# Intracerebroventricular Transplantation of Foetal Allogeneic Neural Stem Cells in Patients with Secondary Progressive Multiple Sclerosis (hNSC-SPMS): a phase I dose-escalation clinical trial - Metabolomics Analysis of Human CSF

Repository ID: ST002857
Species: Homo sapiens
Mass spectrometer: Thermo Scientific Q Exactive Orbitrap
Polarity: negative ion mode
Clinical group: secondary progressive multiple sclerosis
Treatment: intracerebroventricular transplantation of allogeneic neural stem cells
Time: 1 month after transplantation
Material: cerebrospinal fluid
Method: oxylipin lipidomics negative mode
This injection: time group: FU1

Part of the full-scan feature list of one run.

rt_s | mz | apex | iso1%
260 | 381.054 | 6.4e4 | -
260 | 403.110 | 6.2e4 | -
260 | 519.103 | 6.0e4 | 36
260 | 243.036 | 5.1e4 | -
260 | 558.018 | 4.2e4 | -
260 | 525.041 | 4.1e4 | 42
260 | 363.077 | 3.7e4 | -
260 | 353.049 | 3.3e4 | -
260 | 415.004 | 3.1e4 | -
260 | 416.002 | 3.1e4 | -
260 | 382.054 | 2.9e4 | -
260 | 417.126 | 2.7e4 | -
260 | 413.003 | 2.6e4 | -
261 | 463.059 | 1.3e5 | 37
261 | 459.007 | 7.0e4 | 30
261 | 517.046 | 6.2e4 | 38
261 | 318.980 | 3.9e4 | -
261 | 527.075 | 2.9e4 | -
261 | 316.948 | 2.7e4 | -
261 | 458.001 | 2.3e4 | -
261 | 437.025 | 4.0e4 | -
261 | 409.273 | 9.6e4 | 21
261 | 299.259 | 4.5e4 | -
261 | 379.156 | 2.5e4 | -
261 | 456.345 | 2.2e4 | -
262 | 521.083 | 2.1e5 | 41
262 | 585.099 | 9.8e4 | 40
262 | 575.070 | 5.9e4 | 46
262 | 785.507 | 2.2e4 | -
262 | 367.014 | 3.3e4 | -
262 | 407.257 | 1.1e5 | 29
263 | 165.556 | 6.5e4 | -
263 | 101.932 | 4.8e4 | -
264 | 153.002 | 2.6e5 | -
264 | 168.019 | 2.4e5 | -
264 | 117.054 | 1.8e5 | -
264 | 632.036 | 1.5e5 | 51
264 | 132.976 | 1.4e5 | -
264 | 136.972 | 1.4e5 | -
264 | 377.039 | 7.4e4 | -
264 | 131.034 | 4.8e4 | -
264 | 357.014 | 2.9e5 | 24
264 | 233.028 | 1.4e5 | -
264 | 152.967 | 1.4e5 | -
264 | 212.045 | 1.3e5 | -
264 | 179.019 | 1.2e5 | -
264 | 409.022 | 1.2e5 | -
264 | 301.006 | 1.1e5 | -
264 | 151.987 | 9.6e4 | -
264 | 358.993 | 9.5e4 | -
264 | 165.815 | 8.8e4 | -
264 | 143.045 | 7.3e4 | -
264 | 165.493 | 6.6e4 | -
264 | 224.031 | 2.4e5 | -
264 | 169.016 | 1.7e5 | -
264 | 427.068 | 1.5e5 | -
264 | 165.818 | 1.4e5 | -
264 | 193.035 | 1.3e5 | -
264 | 477.129 | 1.2e5 | -
264 | 195.014 | 8.3e4 | -
264 | 455.072 | 7.7e4 | -
264 | 136.047 | 7.2e4 | -
264 | 465.111 | 6.5e4 | -
264 | 150.497 | 6.0e4 | -
265 | 445.084 | 1.9e5 | -
265 | 166.775 | 8.2e4 | -
265 | 505.052 | 7.7e4 | -
265 | 377.273 | 2.3e5 | 32
265 | 221.154 | 2.3e5 | -
265 | 168.048 | 7.9e4 | -
265 | 487.022 | 7.6e4 | -
265 | 291.160 | 4.9e4 | -
265 | 125.071 | 3.6e4 | -
265 | 349.236 | 8.4e4 | -
265 | 298.156 | 7.9e4 | -
265 | 248.960 | 7.0e4 | -
265 | 730.179 | 5.4e4 | -
265 | 451.023 | 5.0e4 | -
265 | 411.158 | 4.7e4 | -
266 | 327.254 | 3.1e5 | 23
266 | 729.364 | 5.3e4 | -
266 | 154.086 | 5.1e4 | -
266 | 594.123 | 4.2e4 | -
266 | 160.892 | 5.6e4 | -
266 | 143.070 | 3.9e4 | -
266 | 153.102 | 3.8e4 | -
266 | 493.070 | 3.2e4 | -
266 | 299.259 | 2.8e4 | -
266 | 635.037 | 1.4e5 | 50
266 | 583.138 | 4.4e4 | -
266 | 441.032 | 2.7e4 | -
266 | 164.927 | 2.7e4 | -
267 | 645.066 | 2.3e5 | 55
267 | 523.062 | 8.0e4 | -
267 | 409.273 | 4.5e4 | -
267 | 541.036 | 3.8e4 | -
267 | 112.039 | 2.4e4 | -
267 | 583.433 | 9.2e4 | -
267 | 164.082 | 2.5e4 | -
268 | 347.028 | 1.1e5 | -
